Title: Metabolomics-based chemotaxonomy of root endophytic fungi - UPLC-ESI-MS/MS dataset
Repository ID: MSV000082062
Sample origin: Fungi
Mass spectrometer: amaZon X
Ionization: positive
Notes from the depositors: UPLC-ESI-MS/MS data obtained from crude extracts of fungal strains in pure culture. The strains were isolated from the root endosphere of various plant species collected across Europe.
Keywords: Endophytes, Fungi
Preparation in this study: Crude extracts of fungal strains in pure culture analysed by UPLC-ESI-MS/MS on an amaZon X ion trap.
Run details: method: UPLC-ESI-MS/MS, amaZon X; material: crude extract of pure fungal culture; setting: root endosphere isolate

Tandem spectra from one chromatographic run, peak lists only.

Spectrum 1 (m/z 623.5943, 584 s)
dominant	551.138 / 423.204 / 369.133
major	607.355 / 606.194 / 605.310 / 604.982 / 604.220 / 575.985 / 569.245

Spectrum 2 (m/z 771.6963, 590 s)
dominant	741.407
major	742.361 / 711.394
minor	754.412 / 753.380 / 743.392 / 712.359 / 597.215 / 567.253
trace	713.418

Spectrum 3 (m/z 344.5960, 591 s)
dominant	328.299 / 326.252 / 325.218 / 301.226 / 300.361 / 287.094 / 245.030 / 120.106
major	298.260 / 200.085

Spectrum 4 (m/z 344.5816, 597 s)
dominant	300.327 / 120.117
major	102.114
minor	301.339 / 282.325 / 244.888 / 121.153
trace	312.116 / 298.313 / 254.022

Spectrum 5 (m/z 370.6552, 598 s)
dominant	116.141
major	352.292 / 298.216 / 280.257
minor	299.254 / 281.271 / 117.086
trace	353.408 / 344.133 / 310.143

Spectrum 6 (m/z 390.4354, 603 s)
dominant	203.141
major	231.130 / 160.041
minor	372.118 / 344.220 / 204.180 / 175.145 / 161.124
trace	348.112 / 147.063

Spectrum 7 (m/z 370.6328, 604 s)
dominant	344.194 / 116.140
major	352.321 / 298.230
minor	354.102 / 334.124 / 255.057 / 241.241 / 229.162 / 227.211

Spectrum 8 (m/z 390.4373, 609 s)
dominant	372.179 / 344.173 / 203.190
major	373.167 / 345.193
minor	354.182 / 326.185 / 231.198 / 161.073 / 160.035

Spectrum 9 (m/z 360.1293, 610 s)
dominant	342.174
major	343.160 / 332.205
minor	333.222 / 200.066 / 184.092 / 170.053 / 161.132
trace	191.152 / 163.140

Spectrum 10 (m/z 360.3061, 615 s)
dominant	342.178
major	332.229
minor	343.151 / 333.200 / 175.097 / 170.092 / 161.115
trace	200.028 / 163.154 / 120.133

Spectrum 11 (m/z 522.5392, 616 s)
dominant	504.301 / 184.056
minor	505.285
trace	506.341 / 504.831 / 503.268 / 425.330 / 412.192 / 186.089 / 185.037

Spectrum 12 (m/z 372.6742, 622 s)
dominant	300.285
major	354.335 / 301.315 / 282.275
minor	355.336 / 283.272 / 265.237
trace	344.148 / 336.282 / 117.101

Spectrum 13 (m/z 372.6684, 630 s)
dominant	300.267
major	356.178 / 355.116 / 354.295 / 301.310 / 283.264 / 282.280
minor	353.269 / 346.171 / 344.177

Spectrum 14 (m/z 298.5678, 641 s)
dominant	282.303 / 279.084 / 254.754 / 157.053 / 137.080
major	270.241 / 266.835 / 203.208 / 197.114 / 186.928

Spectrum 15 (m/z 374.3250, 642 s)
dominant	356.208
major	357.174 / 346.209
minor	347.182 / 200.061 / 177.166 / 175.163
trace	184.087 / 170.054 / 144.142

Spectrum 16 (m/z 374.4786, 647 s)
dominant	356.198
major	357.206 / 346.203
minor	347.234 / 200.078 / 177.170 / 175.138 / 170.085
trace	205.239 / 184.093

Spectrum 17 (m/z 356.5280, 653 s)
dominant	314.156 / 302.102
major	338.152 / 303.164 / 300.128 / 213.186 / 187.153 / 173.094
minor	184.024 / 170.014

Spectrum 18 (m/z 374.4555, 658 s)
dominant	356.199
major	357.203 / 346.231
minor	347.231 / 205.215 / 177.189 / 175.151 / 170.070 / 144.072
trace	200.104

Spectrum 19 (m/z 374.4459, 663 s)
dominant	356.206
major	357.173 / 346.214
minor	347.214 / 200.037 / 177.155 / 175.154 / 170.099
trace	205.198 / 188.017

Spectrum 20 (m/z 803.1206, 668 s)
dominant	771.276
major	773.293 / 772.266 / 430.119
minor	774.361 / 770.268 / 741.285 / 639.162 / 638.183 / 428.161

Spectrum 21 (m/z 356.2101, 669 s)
dominant	314.120 / 302.127
major	338.233 / 326.210 / 213.147 / 184.094
minor	300.154 / 281.170 / 260.118 / 144.073

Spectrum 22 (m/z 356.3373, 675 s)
dominant	314.171 / 302.156
major	338.228 / 326.200 / 300.084 / 288.170 / 263.190 / 255.164 / 213.174 / 184.085

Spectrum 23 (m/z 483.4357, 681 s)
dominant	465.290 / 423.211
major	466.316 / 437.285 / 424.166 / 352.368 / 283.035
minor	395.157 / 353.314 / 163.090

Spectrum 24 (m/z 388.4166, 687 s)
dominant	370.187 / 360.208
major	371.190
minor	361.211 / 217.155 / 200.032 / 191.134 / 189.159 / 184.067 / 170.073

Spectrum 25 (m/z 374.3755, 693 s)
dominant	356.185
major	357.180 / 346.228
minor	347.219 / 205.192 / 200.063 / 184.041 / 177.144 / 175.176
trace	170.097

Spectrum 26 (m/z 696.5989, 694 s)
dominant	550.298 / 375.247
major	551.289 / 447.210 / 377.343
minor	679.331 / 678.224 / 448.240 / 419.249 / 376.249

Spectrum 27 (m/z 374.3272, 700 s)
dominant	356.207
major	357.200 / 346.217
minor	347.250 / 251.130 / 249.131 / 223.143 / 200.061 / 175.127 / 170.046

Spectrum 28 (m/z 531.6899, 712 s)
dominant	487.384 / 487.170 / 349.119
major	510.116 / 485.147 / 472.991 / 315.084 / 306.303 / 305.022 / 249.084

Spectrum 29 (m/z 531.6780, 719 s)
dominant	515.303 / 513.285 / 509.491 / 487.319 / 456.303 / 427.176 / 353.291 / 349.154
major	451.241 / 449.147

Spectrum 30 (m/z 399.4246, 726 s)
dominant	379.314 / 313.220
major	312.194
minor	380.332 / 339.253 / 327.226 / 295.227 / 271.197 / 270.227 / 252.116

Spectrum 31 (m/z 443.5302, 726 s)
dominant	425.271
major	426.254 / 424.343 / 423.308 / 407.268 / 397.335
minor	427.239 / 301.186 / 283.146 / 186.217

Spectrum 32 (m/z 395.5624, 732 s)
dominant	377.295 / 311.224
major	378.284 / 293.227 / 269.201 / 251.143
minor	325.215 / 312.222 / 307.181 / 271.184

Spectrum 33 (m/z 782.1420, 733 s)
dominant	437.295 / 323.255
major	438.297
minor	683.469 / 452.271 / 393.329 / 355.220 / 324.263 / 309.204 / 267.121

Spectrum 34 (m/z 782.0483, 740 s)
dominant	779.538 / 437.303 / 323.241
major	780.481 / 683.441 / 438.299
minor	503.327 / 452.354 / 409.233 / 324.278

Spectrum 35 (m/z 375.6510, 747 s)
dominant	249.128
major	356.184 / 251.158 / 250.157 / 225.156
minor	357.201 / 346.174 / 291.173 / 223.121 / 209.156

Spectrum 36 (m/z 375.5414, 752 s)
dominant	356.221
major	346.200 / 251.169 / 249.127
minor	357.202 / 250.122 / 223.141 / 205.200 / 200.053 / 175.185

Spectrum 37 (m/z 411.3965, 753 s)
dominant	393.286
major	391.280
minor	394.272 / 392.302 / 375.279 / 309.209 / 287.167 / 285.148 / 283.146 / 269.222

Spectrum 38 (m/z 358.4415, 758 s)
dominant	340.187 / 330.237
major	341.192
minor	331.199 / 205.192 / 184.078 / 177.126 / 175.133 / 154.081 / 128.044

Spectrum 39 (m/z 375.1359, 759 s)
dominant	356.181
major	357.200 / 346.211 / 249.116
minor	347.231 / 251.274 / 225.164 / 200.105 / 175.120 / 170.049

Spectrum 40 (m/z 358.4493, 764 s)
dominant	340.178 / 330.194
minor	341.194 / 298.117 / 231.154 / 205.190 / 177.159 / 175.139 / 154.068 / 147.097

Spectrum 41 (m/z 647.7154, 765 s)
dominant	629.416 / 628.459 / 603.389 / 591.325 / 547.321 / 441.213 / 353.230 / 291.160
major	630.228 / 594.177

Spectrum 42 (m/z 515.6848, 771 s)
dominant	500.866 / 499.294 / 485.149 / 484.676 / 473.058 / 472.053 / 449.314 / 381.459 / 364.303 / 350.125

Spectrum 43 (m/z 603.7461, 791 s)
dominant	585.410 / 584.289 / 503.332 / 393.234
major	587.135 / 586.504 / 562.372 / 561.287 / 503.147 / 287.223

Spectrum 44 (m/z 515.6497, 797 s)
dominant	395.333
minor	507.755 / 507.198 / 498.320 / 496.251 / 436.191 / 435.292 / 396.257
trace	473.162 / 433.335

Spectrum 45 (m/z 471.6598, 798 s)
dominant	414.123 / 391.297
major	451.262 / 441.275 / 438.246 / 427.302 / 425.332 / 420.200 / 361.373 / 358.226

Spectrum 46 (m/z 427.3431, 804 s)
dominant	409.299
major	410.324
minor	407.283 / 391.262 / 303.191 / 301.111 / 285.150 / 267.148 / 239.159 / 213.157

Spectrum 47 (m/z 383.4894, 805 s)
dominant	341.141
major	360.311 / 349.089 / 310.217 / 266.276 / 215.051 / 176.147
minor	377.029 / 347.258 / 305.926

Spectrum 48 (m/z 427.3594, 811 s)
dominant	409.253
major	410.308 / 391.329 / 267.134
minor	407.260 / 381.327 / 325.217 / 303.148 / 289.190 / 285.147

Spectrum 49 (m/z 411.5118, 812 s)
dominant	395.300 / 393.303
major	353.219 / 269.152 / 191.106
minor	392.298 / 287.194 / 285.206 / 267.137 / 173.088

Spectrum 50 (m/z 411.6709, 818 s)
dominant	395.315 / 393.297 / 353.220 / 285.139 / 269.184
major	341.142 / 251.143 / 229.149 / 191.113 / 173.102

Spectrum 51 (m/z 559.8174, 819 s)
dominant	479.354 / 439.305
major	440.343
minor	541.377 / 513.093 / 507.008 / 495.083 / 480.371 / 455.332 / 341.280

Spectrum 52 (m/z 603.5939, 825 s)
dominant	483.326
major	523.334 / 484.336
minor	524.316 / 485.330
trace	584.259 / 561.092 / 545.291 / 515.260 / 265.173

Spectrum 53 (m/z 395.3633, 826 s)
dominant	377.289 / 311.184
major	293.210 / 269.211 / 251.167
minor	378.292 / 325.177 / 312.201 / 307.180 / 271.191

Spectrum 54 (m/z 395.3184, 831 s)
dominant	377.292 / 311.192
major	378.308 / 312.222 / 307.233 / 293.176 / 269.175 / 251.138
minor	325.231 / 268.173

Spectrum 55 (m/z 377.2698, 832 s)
dominant	293.188 / 251.144 / 249.094 / 197.094 / 171.092 / 159.074 / 157.110
major	253.142 / 252.125 / 225.082

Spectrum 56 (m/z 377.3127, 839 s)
dominant	293.185 / 251.156 / 249.214
major	357.162 / 253.161 / 223.144 / 197.109 / 171.081 / 159.125 / 157.099

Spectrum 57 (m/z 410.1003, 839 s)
dominant	285.150
major	339.166 / 283.167
minor	393.278 / 391.232 / 340.197 / 286.181 / 269.154 / 267.155 / 189.046

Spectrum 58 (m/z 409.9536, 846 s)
dominant	393.274 / 285.163 / 283.168
major	391.285 / 339.148
minor	392.243 / 286.090 / 269.166 / 267.177 / 173.040

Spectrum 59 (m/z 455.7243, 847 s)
dominant	235.152
minor	439.412 / 438.342 / 437.325 / 436.373 / 411.271 / 329.199 / 315.180 / 236.115 / 189.203

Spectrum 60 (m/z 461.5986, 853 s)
dominant	443.288 / 442.175 / 414.360 / 311.307 / 305.114
major	451.704 / 450.793 / 450.304 / 265.325 / 255.017

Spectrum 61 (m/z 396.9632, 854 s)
dominant	379.307
major	380.319
minor	377.295 / 337.245 / 313.247 / 311.265 / 295.183 / 270.122 / 253.225 / 239.148

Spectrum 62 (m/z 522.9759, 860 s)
dominant	270.294
major	271.318
trace	501.522 / 493.397 / 488.303 / 487.307 / 475.491 / 448.334 / 383.279 / 255.138

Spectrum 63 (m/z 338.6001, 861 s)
dominant	321.272 / 303.284
major	322.248
minor	304.226 / 254.252 / 247.235 / 233.121 / 177.107 / 149.092 / 135.141

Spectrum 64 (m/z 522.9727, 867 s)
dominant	298.323 / 270.313
minor	505.285 / 504.323 / 503.330 / 465.410 / 299.367 / 271.307
trace	330.780 / 268.292

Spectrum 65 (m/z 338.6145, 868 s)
dominant	321.275 / 303.268
minor	322.231 / 268.228 / 219.184 / 190.991 / 163.086 / 149.147 / 135.118 / 123.138

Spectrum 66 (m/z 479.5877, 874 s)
dominant	197.098
major	353.172
minor	462.483 / 459.256 / 458.687 / 458.246 / 355.152 / 329.091 / 293.202 / 198.159

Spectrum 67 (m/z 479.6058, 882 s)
dominant	461.309 / 451.326 / 197.072
major	460.224 / 458.745 / 458.330 / 457.271 / 433.385 / 355.145 / 239.115

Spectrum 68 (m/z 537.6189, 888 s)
dominant	255.114
minor	491.357 / 256.170 / 197.109
trace	492.279 / 479.462 / 427.325 / 425.365 / 213.012 / 198.092

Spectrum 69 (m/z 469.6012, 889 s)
dominant	339.180 / 299.207 / 270.226
major	435.348 / 434.257 / 433.334 / 393.245 / 379.163 / 375.756 / 312.147

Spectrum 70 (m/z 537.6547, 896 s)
dominant	255.120
major	197.117
minor	497.235 / 256.136 / 213.096
trace	518.275 / 491.369 / 343.961 / 299.207 / 214.011

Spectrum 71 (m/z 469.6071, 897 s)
dominant	439.263 / 438.345 / 339.118
major	442.332 / 435.354 / 410.339 / 407.292 / 337.161 / 329.177 / 283.197

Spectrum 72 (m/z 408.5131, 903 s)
dominant	366.318 / 350.248
major	390.271 / 380.266 / 367.268 / 364.286 / 351.210 / 268.178 / 226.147
minor	240.140

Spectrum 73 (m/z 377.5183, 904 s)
dominant	293.154 / 171.077 / 159.148
major	253.168 / 251.150 / 197.099 / 157.090
minor	250.118 / 209.096 / 183.138

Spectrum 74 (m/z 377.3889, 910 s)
dominant	293.178 / 251.159
major	307.186 / 253.172 / 252.178 / 249.121
minor	294.213 / 283.212 / 183.131 / 157.097

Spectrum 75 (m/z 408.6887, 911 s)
dominant	391.296 / 366.322 / 350.288
major	390.327 / 380.303 / 367.293 / 351.266 / 268.177
minor	363.213 / 226.168

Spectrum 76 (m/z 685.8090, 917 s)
dominant	640.249 / 630.178 / 618.585 / 428.178
major	683.703 / 672.366 / 631.147 / 602.447 / 500.367 / 450.358

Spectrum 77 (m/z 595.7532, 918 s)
dominant	313.171
major	314.195 / 255.114
minor	271.047
trace	578.452 / 537.251 / 509.256 / 315.258 / 256.052 / 213.116

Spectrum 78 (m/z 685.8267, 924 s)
dominant	683.586 / 641.272 / 632.491 / 513.178 / 451.366 / 415.241 / 372.022 / 272.272 / 268.959
major	355.084

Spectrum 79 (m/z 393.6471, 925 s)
dominant	268.139
major	269.168
minor	375.299 / 335.231 / 309.175 / 283.207 / 267.169 / 251.177 / 211.142 / 199.114

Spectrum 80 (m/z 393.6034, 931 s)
dominant	268.154
major	269.141 / 267.153
minor	375.249 / 335.246 / 309.177 / 291.163 / 251.173 / 211.137 / 199.114

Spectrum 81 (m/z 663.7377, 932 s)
dominant	607.336 / 551.283
major	608.322 / 552.311 / 496.259 / 495.260
minor	549.297
trace	553.300 / 550.352 / 497.281

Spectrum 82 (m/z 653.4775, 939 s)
dominant	371.222
major	329.186 / 313.188
minor	373.162 / 372.239 / 314.193 / 271.114
trace	636.400 / 331.162 / 330.234

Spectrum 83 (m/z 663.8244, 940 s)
dominant	607.306 / 551.305
major	608.294 / 552.279 / 495.262
minor	553.284 / 549.261 / 496.228 / 411.323 / 336.199

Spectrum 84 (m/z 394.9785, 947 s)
dominant	377.290 / 311.179 / 268.135 / 173.093
major	375.238 / 337.258 / 269.183 / 251.134
minor	267.174 / 187.122

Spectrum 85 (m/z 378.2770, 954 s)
dominant	293.193 / 251.139
major	309.230 / 307.180 / 295.227 / 283.255 / 253.133 / 171.121 / 157.110
minor	297.173

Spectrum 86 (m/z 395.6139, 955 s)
dominant	377.291 / 311.203
major	378.260 / 293.211 / 269.178 / 251.186
minor	312.215 / 307.215 / 271.154 / 253.173

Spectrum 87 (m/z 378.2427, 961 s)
dominant	293.172 / 253.181 / 171.125 / 159.130 / 157.103
major	309.217 / 295.160 / 251.134 / 199.139 / 197.132

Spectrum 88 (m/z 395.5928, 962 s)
dominant	377.291 / 311.220
major	378.301 / 325.228 / 312.202 / 293.176 / 269.176 / 251.159
minor	307.190 / 271.247

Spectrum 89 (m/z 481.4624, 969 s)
dominant	355.204
major	325.216
minor	465.178 / 357.251 / 356.251 / 283.130
trace	453.314 / 341.237 / 326.229 / 239.132

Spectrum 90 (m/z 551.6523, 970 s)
dominant	534.426 / 532.424 / 509.372 / 507.331 / 465.194 / 463.533 / 425.154 / 323.232
major	549.482 / 466.302

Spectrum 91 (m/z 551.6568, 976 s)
dominant	509.309 / 295.118
major	534.470 / 532.381 / 510.329 / 507.180 / 323.212 / 298.265 / 296.203 / 253.081

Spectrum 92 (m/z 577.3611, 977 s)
dominant	575.361 / 535.339 / 295.189
major	560.437 / 536.304
minor	561.177 / 393.163 / 325.319 / 253.083 / 237.048

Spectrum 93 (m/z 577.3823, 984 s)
dominant	575.345
major	535.351 / 295.147
minor	560.461 / 542.550 / 536.401 / 530.443 / 393.203 / 253.095 / 237.165

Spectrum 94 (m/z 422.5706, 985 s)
dominant	336.262 / 134.137
major	337.248
minor	377.229 / 350.276 / 322.245 / 296.246 / 274.247 / 195.072 / 148.142

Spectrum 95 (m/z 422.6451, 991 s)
dominant	337.247 / 336.237 / 134.085
minor	350.297 / 338.285 / 322.240 / 296.221 / 195.099 / 148.162 / 135.139

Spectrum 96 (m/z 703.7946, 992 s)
dominant	569.318
major	635.530 / 570.287 / 419.160
minor	685.408 / 659.681 / 589.616 / 525.224 / 421.192 / 364.151

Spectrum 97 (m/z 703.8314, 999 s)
dominant	578.584
major	631.505 / 624.312 / 577.491 / 569.420 / 561.470 / 560.489 / 382.085 / 364.082
minor	313.187

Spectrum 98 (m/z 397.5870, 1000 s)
dominant	379.312
major	378.289
minor	380.383 / 338.278 / 327.268 / 312.189 / 295.194 / 253.189 / 240.132 / 212.222

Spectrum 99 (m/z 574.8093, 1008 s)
dominant	556.469
major	557.460 / 539.453 / 538.500
minor	558.546 / 394.351 / 393.195 / 280.260 / 276.194 / 259.222

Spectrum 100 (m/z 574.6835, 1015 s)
dominant	556.473
major	557.469 / 555.415 / 538.484 / 393.178
minor	539.466 / 323.296 / 280.246 / 276.205 / 259.188
